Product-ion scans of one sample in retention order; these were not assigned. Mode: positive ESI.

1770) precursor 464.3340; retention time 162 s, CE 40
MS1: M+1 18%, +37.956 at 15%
[74.097,7];[88.113,100];[301.803,6];[420.980,6]

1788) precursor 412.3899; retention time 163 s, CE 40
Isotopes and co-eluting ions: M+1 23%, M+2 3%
[59.061,100];[301.788,6]

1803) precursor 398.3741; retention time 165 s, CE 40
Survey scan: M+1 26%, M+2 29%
[190.829,27];[301.805,100];[343.677,31]

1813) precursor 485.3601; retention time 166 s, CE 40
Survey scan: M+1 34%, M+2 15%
[102.129,9];[301.807,7];[485.361,100]

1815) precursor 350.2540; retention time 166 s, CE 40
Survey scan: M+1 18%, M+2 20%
[56.051,13];[59.887,9];[65.028,11];[105.074,100];[115.095,16];[133.105,86];[135.085,22];[143.089,15];[171.120,98];[192.053,13]
[194.942,13];[218.160,28];[219.007,13];[301.805,15];[310.155,11];[314.996,11];[350.255,54]

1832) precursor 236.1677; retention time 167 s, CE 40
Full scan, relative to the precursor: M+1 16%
[56.051,40];[56.950,12];[98.105,13];[104.071,100];[105.073,16];[119.126,15];[133.105,27];[171.121,23];[236.168,49]

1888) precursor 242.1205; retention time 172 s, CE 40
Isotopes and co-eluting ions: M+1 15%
[93.058,8];[106.066,86];[221.776,6];[242.121,100]

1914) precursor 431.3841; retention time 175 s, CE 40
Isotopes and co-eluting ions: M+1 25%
[53.911,57];[81.071,78];[100.946,58];[102.129,64];[123.160,55];[126.010,53];[148.182,60];[301.811,100];[394.698,59];[421.176,61]

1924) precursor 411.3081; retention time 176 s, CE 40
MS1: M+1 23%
[54.864,5];[56.760,5];[65.338,5];[110.511,6];[124.336,6];[157.654,5];[301.805,8];[411.309,100]

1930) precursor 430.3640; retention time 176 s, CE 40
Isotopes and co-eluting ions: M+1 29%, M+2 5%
[109.551,58];[118.932,67];[184.396,61];[301.777,100];[301.810,70];[324.474,70]

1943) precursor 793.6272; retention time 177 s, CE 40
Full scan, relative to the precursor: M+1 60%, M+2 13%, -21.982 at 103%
[81.019,60];[86.016,5];[94.027,24];[108.042,7];[122.059,7];[136.074,8];[150.090,10];[164.105,10];[178.120,10];[206.152,8]
[210.916,4];[220.167,9];[221.175,51];[236.163,35];[250.178,100];[250.205,7];[266.173,38];[301.770,9];[301.812,12];[316.886,5]
[362.303,11];[405.477,4];[406.295,14];[624.565,4];[712.747,4]

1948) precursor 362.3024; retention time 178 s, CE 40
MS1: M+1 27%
[64.155,2];[68.343,1];[72.510,2];[112.597,1];[122.089,1];[206.520,1];[261.487,2];[301.795,3];[362.303,100]

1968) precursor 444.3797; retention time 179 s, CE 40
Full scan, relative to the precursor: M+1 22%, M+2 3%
[59.061,100]

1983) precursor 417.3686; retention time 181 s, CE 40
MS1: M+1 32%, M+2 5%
[67.056,34];[74.881,36];[106.098,32];[254.318,37];[301.801,100];[331.735,38]

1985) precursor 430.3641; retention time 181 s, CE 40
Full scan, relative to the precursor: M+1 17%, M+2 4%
[50.413,96];[66.505,80];[104.785,100];[195.841,94];[292.201,93]

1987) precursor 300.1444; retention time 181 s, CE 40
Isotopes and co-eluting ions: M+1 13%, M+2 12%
[89.061,3];[93.058,8];[106.066,40];[167.194,2];[300.145,100]

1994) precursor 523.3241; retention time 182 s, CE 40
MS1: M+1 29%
[100.076,5];[104.108,7];[125.000,7];[184.074,12];[301.794,20];[365.266,6];[463.303,18];[523.323,100]

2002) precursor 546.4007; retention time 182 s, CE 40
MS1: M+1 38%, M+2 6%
[60.075,26];[88.113,34];[102.129,39];[184.072,32];[301.793,100];[366.702,29]

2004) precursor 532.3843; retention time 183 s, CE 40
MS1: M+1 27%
[118.060,22];[127.851,24];[143.180,25];[159.066,27];[301.775,100];[301.818,54]

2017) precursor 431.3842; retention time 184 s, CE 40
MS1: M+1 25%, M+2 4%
[61.986,37];[67.055,58];[69.071,65];[81.071,55];[83.086,87];[95.086,70];[301.781,100]

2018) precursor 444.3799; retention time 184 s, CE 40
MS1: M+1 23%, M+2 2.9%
[59.061,100]

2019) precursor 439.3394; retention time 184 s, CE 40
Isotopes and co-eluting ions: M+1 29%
[88.113,3];[89.060,5];[239.149,4];[240.155,3];[301.776,3];[301.811,4];[439.340,100]

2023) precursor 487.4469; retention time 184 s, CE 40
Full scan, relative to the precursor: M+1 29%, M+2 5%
[85.102,20];[102.128,100]

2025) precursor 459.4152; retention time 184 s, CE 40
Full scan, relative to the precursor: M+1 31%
[57.071,6];[59.061,5];[74.097,100]

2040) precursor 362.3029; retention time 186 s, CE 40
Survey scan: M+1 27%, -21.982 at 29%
[286.425,1];[301.787,2];[362.303,100]

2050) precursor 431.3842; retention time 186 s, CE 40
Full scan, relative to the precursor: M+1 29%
[83.367,63];[112.421,62];[122.953,69];[128.925,65];[144.409,70];[202.660,71];[301.793,100]

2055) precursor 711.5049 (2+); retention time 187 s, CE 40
[99.281,10];[102.068,18];[103.387,11];[117.092,24];[133.086,100];[155.178,12];[177.112,38];[182.685,12];[182.883,11];[199.126,22]
[221.139,19];[243.152,15];[273.602,11];[301.771,13];[301.805,23];[726.544,13];[894.447,14];[1040.196,13];[1069.326,12]

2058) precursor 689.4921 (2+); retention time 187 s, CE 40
[102.068,21];[131.071,13];[133.086,100];[177.113,42];[221.138,20];[301.777,27];[591.558,11];[689.496,16];[872.539,14];[964.712,13]
[1158.313,14]

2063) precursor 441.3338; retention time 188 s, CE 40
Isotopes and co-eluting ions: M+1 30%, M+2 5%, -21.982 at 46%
[88.113,6];[180.063,5];[182.042,5];[301.784,15];[441.336,100]

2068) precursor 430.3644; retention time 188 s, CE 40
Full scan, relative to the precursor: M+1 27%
[58.066,83];[174.113,85];[240.834,56];[301.771,92];[301.810,100];[311.294,88]

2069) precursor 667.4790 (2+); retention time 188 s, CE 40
[100.973,9];[117.091,18];[133.087,100];[177.112,55];[199.126,11];[221.139,28];[229.601,13];[229.651,11];[265.166,10];[301.773,23]
[301.810,21];[317.379,10];[434.646,11];[481.457,10];[592.563,10];[701.478,11];[1077.233,15]

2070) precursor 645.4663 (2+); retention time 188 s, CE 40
[89.061,100];[109.554,6];[115.859,7];[117.091,8];[133.086,55];[140.525,6];[154.970,6];[177.113,19];[199.126,15];[221.139,15]
[301.797,11]

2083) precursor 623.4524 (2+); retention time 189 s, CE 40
[87.045,15];[87.849,6];[89.060,100];[133.086,57];[138.603,6];[141.063,5];[142.136,6];[166.003,6];[177.113,26];[199.125,13]
[221.140,17];[283.175,6];[301.791,23];[434.691,6];[511.671,6];[605.398,8];[793.834,7]

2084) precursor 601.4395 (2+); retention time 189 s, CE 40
[85.102,16];[87.045,17];[89.060,100];[98.328,7];[133.086,52];[177.113,41];[199.126,10];[201.337,7];[221.138,25];[301.807,25]
[334.244,8];[402.741,8]

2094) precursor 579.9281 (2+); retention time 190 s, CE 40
[80.055,8];[85.102,8];[86.098,27];[87.045,16];[89.060,85];[104.108,21];[107.417,4];[117.092,11];[125.001,11];[133.086,40]
[141.094,5];[145.038,5];[164.921,11];[177.113,20];[184.074,100];[185.078,17];[189.556,5];[221.139,10];[296.943,5];[301.782,20]
[360.576,5];[467.677,5];[529.438,6]

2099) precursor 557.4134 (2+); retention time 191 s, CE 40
[77.437,5];[85.102,13];[87.045,15];[88.113,6];[89.061,100];[108.803,5];[133.086,43];[177.113,19];[180.948,5];[199.127,8]
[221.138,13];[301.808,8]

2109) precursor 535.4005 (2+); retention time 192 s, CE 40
[80.055,6];[85.102,15];[87.045,19];[89.061,100];[97.102,8];[101.882,5];[117.092,7];[133.086,47];[133.390,5];[140.793,5]
[177.113,26];[199.125,7];[221.139,7];[261.787,6];[301.791,9];[377.139,6];[606.775,6]

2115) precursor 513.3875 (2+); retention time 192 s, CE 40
[71.087,16];[73.029,16];[73.066,7];[80.055,8];[83.086,6];[84.240,5];[85.102,16];[87.045,10];[88.113,5];[89.060,100]
[97.340,5];[102.069,5];[133.086,48];[142.939,10];[144.935,13];[154.140,5];[177.113,29];[199.126,9];[221.139,9];[301.785,7]
[327.201,8];[384.238,8];[539.746,5];[723.670,5];[815.912,6]

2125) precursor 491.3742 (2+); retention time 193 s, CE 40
[71.087,22];[73.029,15];[73.066,11];[77.915,6];[80.262,5];[83.086,6];[85.102,16];[86.098,8];[87.045,14];[89.060,100]
[97.102,11];[107.447,6];[111.118,6];[112.001,6];[112.419,6];[133.086,46];[175.099,7];[177.113,25];[199.126,8];[221.139,19]
[301.798,9];[327.509,6];[371.413,6];[424.656,6]

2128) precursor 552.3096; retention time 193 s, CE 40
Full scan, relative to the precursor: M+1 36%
[65.097,15];[142.939,100];[194.116,16];[301.776,60];[301.819,33];[411.346,22]

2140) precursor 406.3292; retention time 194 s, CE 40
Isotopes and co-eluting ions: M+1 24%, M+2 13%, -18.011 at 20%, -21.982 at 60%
[57.071,11];[301.782,10];[360.325,57];[406.328,100]

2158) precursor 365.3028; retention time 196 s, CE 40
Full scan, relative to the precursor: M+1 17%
[142.941,4];[200.022,4];[301.805,8];[365.304,100]

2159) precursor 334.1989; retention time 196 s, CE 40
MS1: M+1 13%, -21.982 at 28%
[208.040,3];[301.794,7];[334.200,100]

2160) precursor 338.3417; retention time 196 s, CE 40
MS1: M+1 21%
[55.055,34];[57.071,58];[69.071,63];[71.086,20];[81.071,16];[83.087,38];[95.086,30];[97.102,41];[100.077,17];[111.118,16]
[135.118,25];[301.784,22];[303.304,24];[321.318,36];[338.341,100]

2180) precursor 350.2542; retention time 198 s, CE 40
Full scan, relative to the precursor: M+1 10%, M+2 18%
[57.071,15];[77.043,13];[88.113,14];[90.988,12];[105.074,75];[107.053,15];[113.061,30];[114.064,12];[115.094,20];[133.105,79]
[135.084,15];[151.098,15];[156.121,13];[171.120,100];[218.159,18];[250.981,11];[260.871,11];[350.254,30]

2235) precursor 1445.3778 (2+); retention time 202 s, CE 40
[199.145,2];[199.181,10];[211.144,2];[213.161,2];[225.159,4];[225.197,2];[227.176,6];[228.135,3];[239.175,2];[256.165,5]
[267.243,2];[270.181,9];[284.197,4];[338.243,2];[355.274,2];[369.251,4];[383.265,4];[398.277,2];[426.272,3];[440.287,2]
[482.336,2];[539.358,2];[606.480,2];[977.659,2];[1232.837,2];[1445.366,100];[1728.951,2];[2456.304,2]

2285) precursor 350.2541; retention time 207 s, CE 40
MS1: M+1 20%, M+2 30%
[56.051,13];[77.043,10];[89.061,11];[105.074,86];[107.053,12];[113.060,17];[115.094,20];[133.105,51];[135.084,12];[146.159,9]
[151.097,13];[171.120,100];[218.158,20];[301.794,18];[350.254,34]

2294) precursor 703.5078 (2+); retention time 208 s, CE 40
[97.102,21];[97.179,16];[117.092,19];[121.290,16];[133.086,100];[177.112,38];[179.148,14];[184.074,22];[221.140,21];[236.970,18]
[301.769,17];[301.804,51];[406.405,21];[498.237,17];[725.151,20];[1098.380,18];[1285.053,20]

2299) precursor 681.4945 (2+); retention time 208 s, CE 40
[94.224,16];[102.128,14];[102.417,15];[117.091,21];[133.086,100];[135.490,14];[177.113,50];[301.798,41];[743.748,20]

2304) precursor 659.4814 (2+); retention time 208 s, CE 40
[133.086,100];[135.587,20];[142.346,22];[143.207,20];[177.112,46];[214.486,21];[221.139,25];[231.771,19];[301.791,35];[609.018,25]
[860.519,23];[954.335,22]

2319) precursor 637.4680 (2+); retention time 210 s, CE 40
[89.060,100];[117.092,10];[133.086,54];[177.113,35];[183.744,8];[199.126,8];[221.138,9];[301.776,8];[440.995,9];[770.037,9]
[1036.775,10]

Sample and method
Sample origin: Homo sapiens
Mass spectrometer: Thermo Q Exactive HF hybrid Orbitrap
Sample: strain: A549; treatment: mock infection (DMEM only); time: 4 days; material: A549 cells
Project: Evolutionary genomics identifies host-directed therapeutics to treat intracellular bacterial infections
